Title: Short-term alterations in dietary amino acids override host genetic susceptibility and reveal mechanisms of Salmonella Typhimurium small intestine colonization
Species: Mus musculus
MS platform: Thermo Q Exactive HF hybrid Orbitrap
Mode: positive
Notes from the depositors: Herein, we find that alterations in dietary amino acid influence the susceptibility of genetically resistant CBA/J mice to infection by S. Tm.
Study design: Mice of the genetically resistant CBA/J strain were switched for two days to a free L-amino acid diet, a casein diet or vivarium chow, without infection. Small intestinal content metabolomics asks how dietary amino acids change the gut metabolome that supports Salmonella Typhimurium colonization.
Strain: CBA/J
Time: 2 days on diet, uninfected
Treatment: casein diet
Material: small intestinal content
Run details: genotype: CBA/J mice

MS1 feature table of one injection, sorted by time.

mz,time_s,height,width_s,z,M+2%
1032.0909,229,1.9e6,14,-,-
171.1168,229,9.3e5,15,-,-
533.5500,229,4.0e5,6,-,-
170.1089,229,3.3e5,9,-,-
516.2758,230,6.8e5,4,-,-
799.9852,230,3.8e5,4,-,-
114.8420,230,3.3e5,7,-,-
533.3699,230,7.3e5,2,-,-
533.4189,230,4.7e5,4,-,-
534.3522,231,1.5e6,2,-,-
179.0855,231,5.5e5,2,-,-
533.2477,231,3.3e5,3,-,-
533.2385,231,5.1e5,5,-,-
533.4091,231,4.4e5,2,-,-
131.0855,232,5.1e5,4,-,-
389.2166,232,5.3e5,6,-,-
537.3370,233,3.2e5,8,-,-
560.3351,233,4.1e5,8,-,-
427.2913,234,8.6e5,8,-,-
516.3173,234,4.8e5,2,-,-
799.4834,234,3.4e5,9,-,-
532.3135,235,1.2e6,12,-,-
516.2807,235,6.4e5,9,-,-
103.8385,235,1.2e6,7,-,-
104.3765,235,1.0e6,7,-,-
103.8373,235,6.6e5,7,-,-
104.3777,236,5.5e5,7,-,-
316.2229,236,5.0e5,7,-,-
265.1545,236,1.2e6,5,1,-
533.3710,236,3.8e5,3,-,-
817.4270,236,4.5e5,5,-,-
516.2765,237,6.7e5,16,-,-
791.4718,237,3.7e5,11,-,-
336.1373,237,9.5e5,5,-,-
533.3491,237,1.6e6,2,-,-
512.3447,237,3.2e5,4,-,-
74.0963,238,1.6e6,6,-,-
799.9855,238,3.8e5,2,-,-
497.3044,238,5.2e5,10,-,-
514.2829,238,6.7e5,9,1,-
790.9704,238,4.1e5,12,1,-
782.4575,239,9.1e5,6,2,-
102.1278,239,3.9e5,7,-,-
562.3606,239,6.1e5,7,-,-
773.9439,239,4.9e5,5,-,-
534.3522,239,4.7e5,2,-,-
561.3564,240,1.5e6,8,-,-
576.3592,240,3.7e5,7,-,-
149.1366,240,1.2e6,9,-,-
619.4097,241,4.9e5,6,1,-
783.4598,241,4.7e5,8,1,-
774.4458,241,4.2e5,7,-,-
70.2654,241,3.9e5,6,-,-
76.0758,242,1.5e6,2,-,-
126.0219,242,5.3e5,3,-,-
160.1332,242,3.9e5,7,-,-
92.0372,242,9.3e5,9,-,-
74.0964,243,1.9e6,5,-,-
502.3232,244,8.1e5,11,-,-
105.1104,244,2.7e6,2,-,-
76.0758,245,3.6e6,4,-,-
560.3764,245,4.6e5,8,-,-
544.2931,245,4.2e5,11,-,-
118.0861,246,5.0e5,6,-,-
289.2232,246,3.7e5,11,1,-
102.1278,246,5.0e5,6,-,-
346.2334,247,4.1e5,8,1,-
74.0963,247,2.3e6,2,-,-
92.0372,247,7.9e5,2,-,-
102.1278,248,5.5e5,2,-,-
74.0964,248,2.8e6,3,-,-
92.0372,249,8.0e5,5,-,-
513.2994,249,1.0e6,12,-,-
721.5061,249,4.2e5,14,-,-
112.0504,249,3.2e5,1,-,-
538.2805,249,1.2e6,30,1,-
502.2832,249,4.3e5,9,-,-
519.3096,250,2.2e6,11,1,4
496.2726,250,1.2e6,11,1,5
231.1703,250,1.9e6,13,-,-
423.1872,250,1.2e6,6,1,-
478.2620,250,7.7e5,13,-,-
118.0862,250,4.9e5,9,-,-
444.3793,250,3.4e5,15,1,-
102.1278,250,5.7e5,1,-,-
112.0504,251,3.0e6,1,-,-
74.0964,251,3.2e6,1,-,-
302.2073,251,3.2e5,9,1,-
74.0964,252,3.6e6,1,-,-
102.1279,252,6.1e5,4,-,-
286.1509,252,5.2e5,6,1,-
439.2914,252,1.1e6,12,1,4
92.0372,252,7.4e5,5,-,-
228.0979,253,1.6e6,2,-,-
231.1704,253,3.5e6,3,1,-
494.8117,254,6.4e5,1,-,-
509.2892,254,6.8e5,6,-,-
228.0979,254,2.3e6,2,-,-
304.1754,255,2.7e6,6,1,1
514.2834,255,6.1e5,11,-,-
434.3264,255,1.4e6,10,1,-
90.0917,255,4.0e5,2,-,-
549.3203,256,1.4e6,15,1,5
250.0798,256,8.8e5,8,1,-
263.1423,256,5.2e5,6,1,-
414.2790,256,4.7e5,7,-,-
228.0978,256,2.5e6,2,-,-
494.8115,257,3.5e5,1,-,-
413.2757,257,2.2e6,7,-,-
328.2229,257,9.9e5,9,-,-
435.2576,259,4.1e5,6,1,-
556.3477,259,3.9e5,5,1,8
496.1784,259,1.1e6,3,1,-
295.1651,259,1.1e6,6,1,-
90.0917,259,8.8e5,4,-,-
507.2733,259,4.4e5,5,1,-
668.4000,259,3.3e5,7,1,-
533.2722,260,1.9e6,6,1,-
500.1665,260,1.3e6,4,1,4
265.1546,260,1.1e6,4,1,-
116.0705,260,3.9e5,11,-,-
494.8114,260,4.5e5,1,-,-
573.3604,260,3.7e5,8,1,-
273.0760,261,2.1e6,5,1,-
269.0879,261,1.5e6,6,1,-
295.0580,261,1.1e6,5,1,-
291.0698,261,8.5e5,5,1,-
102.1278,261,5.7e5,9,-,-
541.1566,261,4.3e5,4,1,5
160.1332,261,4.0e5,2,-,-
74.0964,262,3.6e6,2,-,-
127.1229,262,5.0e5,3,-,-
526.3138,262,3.2e6,6,1,-
127.1229,263,5.4e5,1,-,-
104.1070,264,3.3e6,3,-,-
431.2862,264,5.5e5,7,1,-
332.1243,264,3.2e6,6,1,1
118.0861,264,5.4e5,7,1,-
328.1362,264,2.4e6,7,1,-
445.3746,264,4.5e5,12,1,-
160.1332,265,7.6e5,1,1,-
104.1070,266,3.0e6,3,-,-
104.1071,268,2.4e6,14,-,-
316.2230,269,6.1e5,6,1,-
102.0914,269,3.9e5,2,1,-
120.1019,269,1.5e6,1,-,-
152.0567,270,8.2e5,1,-,-
74.0964,271,3.6e6,5,-,-
361.2556,271,4.6e5,2,1,-
590.2732,271,3.7e5,7,1,-
570.3383,271,4.9e5,13,1,-
119.1040,271,3.5e5,3,-,-
327.1523,272,2.6e6,2,1,-
120.1019,272,2.7e6,2,1,-
568.2913,272,1.4e6,7,1,5
302.2074,272,1.1e6,7,1,-
74.0964,273,3.5e6,1,-,-
494.8116,273,4.3e5,1,-,-
510.2885,273,4.1e5,8,-,-
492.2777,273,3.3e5,7,-,-
548.3053,273,3.2e5,8,1,-
528.2991,274,1.0e6,8,-,-
516.1171,274,4.1e5,8,-,-
229.1548,274,3.2e6,7,1,1
153.0601,274,5.6e5,7,1,-
461.1077,274,4.9e5,5,1,5
102.1278,275,5.7e5,2,-,-
713.0666,276,8.6e5,7,1,79
711.0696,276,6.9e5,7,1,-
717.0608,276,3.8e5,7,1,43
709.0726,276,3.7e5,7,1,-
246.1336,277,4.3e5,12,-,-
431.0973,277,3.1e6,7,1,-
532.2940,277,1.6e6,9,1,-
362.2172,277,1.4e6,6,1,-
700.3860,277,5.0e5,6,2,-
118.0862,278,5.7e5,28,-,-
514.2834,278,3.3e5,8,1,-
549.3205,278,2.1e6,8,1,4
597.2875,279,1.9e6,8,1,7
190.0711,279,9.0e5,4,1,-
249.1268,280,8.6e5,4,-,-
130.0500,280,6.0e5,4,1,-
360.2015,280,4.1e5,7,1,-
554.2759,280,4.1e5,7,1,-
445.1928,280,3.4e5,8,1,-
407.2388,280,1.5e6,6,1,-
326.2074,280,8.6e5,9,1,-
137.0710,281,1.6e6,2,-,-
473.2970,281,5.4e5,6,1,-
494.8116,281,4.6e5,1,-,-
104.1071,282,1.3e6,8,-,-
74.0963,282,3.6e6,1,-,-
204.1231,283,1.4e6,1,-,-
391.2185,284,6.1e5,5,1,-
263.1390,285,5.7e5,6,1,-
368.1427,285,4.9e5,5,1,-
346.1608,285,1.1e6,5,-,-
494.8116,286,2.3e6,1,1,2
453.7848,286,5.2e5,1,-,-
